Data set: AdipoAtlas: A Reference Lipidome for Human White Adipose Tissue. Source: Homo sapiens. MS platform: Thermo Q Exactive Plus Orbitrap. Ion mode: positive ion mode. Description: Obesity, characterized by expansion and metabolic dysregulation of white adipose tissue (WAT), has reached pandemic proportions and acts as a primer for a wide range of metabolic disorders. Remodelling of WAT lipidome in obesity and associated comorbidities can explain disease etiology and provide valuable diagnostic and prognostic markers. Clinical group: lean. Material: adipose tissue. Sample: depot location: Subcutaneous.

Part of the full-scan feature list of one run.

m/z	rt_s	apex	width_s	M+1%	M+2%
330.228	72	4.3e5	5	-	-
531.871	72	3.9e5	7	78	-
790.589	72	3.7e5	12	-	-
227.033	72	3.5e5	2	-	-
302.233	72	3.2e5	5	-	-
333.167	72	5.4e5	4	-	-
155.107	72	4.9e5	7	-	-
267.196	72	3.8e5	7	-	-
225.149	72	3.6e5	12	-	-
285.206	72	3.6e5	6	-	-
283.190	72	2.8e5	9	-	-
243.159	72	2.6e5	9	-	-
209.118	72	2.6e5	4	-	-
195.100	72	2.5e5	4	-	-
173.117	72	2.3e5	3	-	-
255.123	72	2.3e5	3	-	-
254.212	73	4.6e5	4	-	-
315.253	73	3.2e5	5	-	-
427.811	73	2.4e5	4	-	-
466.786	73	2.4e5	10	-	-
272.222	73	1.1e6	4	-	-
436.329	73	6.5e5	11	-	-
213.017	73	4.8e5	4	-	-
454.301	73	4.6e5	10	60	-
261.017	73	3.6e5	4	-	-
197.118	73	3.2e5	20	-	-
196.097	73	2.5e5	7	-	-
185.117	74	1.4e6	19	-	-
433.205	74	1.3e6	17	19	-
227.176	74	1.2e6	18	-	-
518.362	74	1.1e6	16	67	-
531.370	74	8.5e5	8	-	-
207.099	74	5.5e5	4	-	-
201.112	74	4.3e5	6	-	-
215.128	74	3.9e5	8	-	-
300.283	74	3.4e5	6	-	-
353.153	74	3.2e5	3	-	-
241.180	74	2.8e5	7	-	-
330.337	74	2.7e5	8	-	-
184.133	74	2.6e5	16	-	-
382.295	74	2.5e5	4	-	-
241.144	74	2.4e5	10	-	-
231.136	74	2.3e5	4	-	-
834.579	74	2.4e6	11	55	14
461.364	74	1.7e6	11	52	-
460.356	74	1.2e6	10	43	-
390.296	74	8.6e5	9	46	-
159.028	74	6.3e5	8	-	-
762.558	74	6.0e5	11	-	-
417.793	74	4.7e5	6	-	-
341.181	74	4.5e5	22	-	-
863.612	74	4.4e5	6	-	-
428.784	74	4.0e5	8	-	-
542.239	74	2.9e5	8	-	-
427.796	74	2.8e5	3	-	-
273.084	74	2.8e5	3	-	-
344.237	74	2.7e5	5	-	-
269.088	75	1.9e6	8	13	-
346.232	75	1.5e6	11	18	-
372.260	75	1.2e6	11	23	-
182.093	75	8.3e5	11	-	-
372.322	75	7.2e5	8	-	-
344.217	75	6.5e5	3	-	-
383.288	75	5.6e5	9	50	-
632.349	75	5.2e5	16	-	-
344.242	75	4.2e5	7	-	-
701.488	75	4.1e5	21	-	-
309.170	75	3.9e5	5	-	-
489.359	75	5.7e5	8	33	-
820.600	75	5.1e5	11	-	-
350.207	75	4.5e5	8	-	-
258.207	75	4.5e5	4	-	-
230.212	75	3.4e5	5	-	-
239.164	75	3.4e5	8	-	-
214.095	75	3.2e5	9	-	-
966.695	75	2.9e5	11	-	-
240.196	75	2.8e5	3	-	-
183.078	76	8.6e5	9	-	-
236.149	76	5.0e5	12	-	-
466.285	76	4.9e5	10	-	-
269.175	76	4.2e5	12	-	-
215.089	76	3.3e5	3	-	-
904.694	76	3.0e5	6	-	-
419.317	76	2.2e6	14	12	-
365.158	76	1.6e6	11	17	-
279.155	76	1.1e6	12	-	-
476.351	76	9.1e5	10	-	-
854.584	76	8.2e5	11	-	-
185.129	76	7.4e5	12	-	-
345.226	76	4.4e5	11	-	-
291.070	76	3.3e5	4	-	-
333.164	76	2.7e5	9	-	-
568.371	76	2.5e5	6	-	-
268.104	77	1.4e6	12	-	-
447.348	77	1.4e6	11	63	-
943.699	77	1.2e6	12	-	-
700.485	77	9.9e5	20	83	-
278.190	77	8.9e5	10	-	-
301.266	77	7.5e5	9	-	-
433.332	77	6.2e5	12	44	-
565.381	77	6.0e5	13	-	-
748.542	77	3.9e5	12	-	-
500.307	77	3.4e5	20	-	-
227.164	77	3.4e5	15	-	-
374.579	77	2.9e5	7	-	-
386.239	77	2.9e5	15	-	-
259.154	77	2.8e5	7	-	-
876.662	77	2.6e5	8	-	-
892.584	77	2.3e5	17	-	-
970.727	77	1.8e6	11	64	27
968.711	77	1.3e6	11	59	-
962.626	77	8.7e5	16	50	-
380.229	77	7.4e5	4	-	-
426.826	77	4.5e5	14	-	-
751.031	77	4.2e5	20	-	-
555.491	77	3.1e5	9	-	-
277.165	77	2.6e5	4	-	-
967.698	77	2.4e5	4	-	-
956.711	77	2.3e5	9	-	-
990.658	78	2.8e5	12	-	-
208.170	78	2.5e5	5	-	-
180.175	78	2.5e5	4	-	-
160.097	78	2.4e5	15	-	-
348.211	79	2.1e6	8	24	-
266.173	79	1.9e6	4	14	-
255.159	79	1.4e6	6	14	-
272.186	79	1.0e6	5	-	-
455.249	79	6.3e5	18	-	-
499.392	79	4.4e5	4	-	-
154.098	79	4.4e5	17	-	-
196.170	79	4.0e5	41	-	-
289.249	79	3.2e5	4	-	-
554.389	79	2.3e5	8	-	-
218.139	79	2.3e5	7	-	-
462.335	79	2.4e6	12	54	-
942.695	79	2.1e6	11	-	-
477.231	79	1.6e6	18	25	-
548.328	79	1.5e6	10	22	-
426.324	79	1.1e6	11	-	-
736.513	79	1.0e6	20	-	-
419.818	79	1.0e6	12	-	-
330.213	79	9.3e5	13	-	-
344.217	79	6.5e5	10	-	-
476.853	79	6.3e5	10	33	-
437.312	79	5.3e5	10	-	-
412.291	79	4.8e5	6	-	-
344.219	79	4.5e5	8	-	-
446.296	79	4.3e5	12	-	-
855.587	79	4.2e5	11	-	-
187.097	79	4.1e5	5	-	-
256.264	79	4.1e5	53	-	-
542.409	79	3.5e5	12	-	-
302.306	79	3.2e5	11	-	-
237.149	79	3.1e5	7	-	-
444.244	79	3.1e5	24	-	-
763.561	79	3.0e5	12	-	-
763.537	79	2.9e5	14	-	-
285.170	79	2.9e5	5	-	-
277.194	79	2.6e5	7	-	-
751.532	79	2.4e5	3	-	-
476.816	79	2.4e5	5	-	-
282.147	79	2.2e5	4	-	-
492.808	80	3.7e5	18	-	-
489.861	80	3.2e5	8	-	-
429.301	80	2.8e5	6	-	-
284.295	80	2.6e5	38	-	-
996.741	80	2.4e5	8	-	-
313.186	80	3.6e5	9	-	-
191.180	80	3.2e5	6	-	-
251.201	81	1.7e6	6	19	-
987.725	81	4.1e5	12	-	-
484.367	81	2.4e5	5	-	-
246.170	81	1.7e6	7	13	-
416.228	81	8.6e5	8	-	-
230.139	81	3.0e5	5	-	-
488.800	81	2.2e5	11	-	-
238.165	82	2.3e6	9	13	-
213.112	82	7.3e5	8	-	-
476.315	82	5.4e5	8	-	-
251.126	82	3.2e5	8	-	-
398.342	82	2.7e5	20	-	-
348.275	82	2.6e5	6	-	-
493.205	82	2.3e5	14	-	-
153.114	82	2.6e6	5	-	-
151.098	82	2.6e6	2	-	-
165.114	82	2.0e6	2	-	-
163.098	82	1.8e6	5	-	-
167.129	82	1.3e6	2	-	-
192.125	82	1.2e6	2	-	-
190.109	82	8.8e5	3	-	-
177.114	82	7.3e5	5	-	-
180.125	82	7.2e5	15	-	-
194.140	82	6.2e5	5	-	-
152.118	82	6.0e5	10	-	-
243.120	82	5.6e5	10	-	-
169.145	82	4.6e5	6	-	-
215.089	82	4.5e5	9	-	-
208.156	82	4.2e5	9	-	-
150.103	82	3.2e5	8	-	-
482.369	83	1.2e6	12	-	-
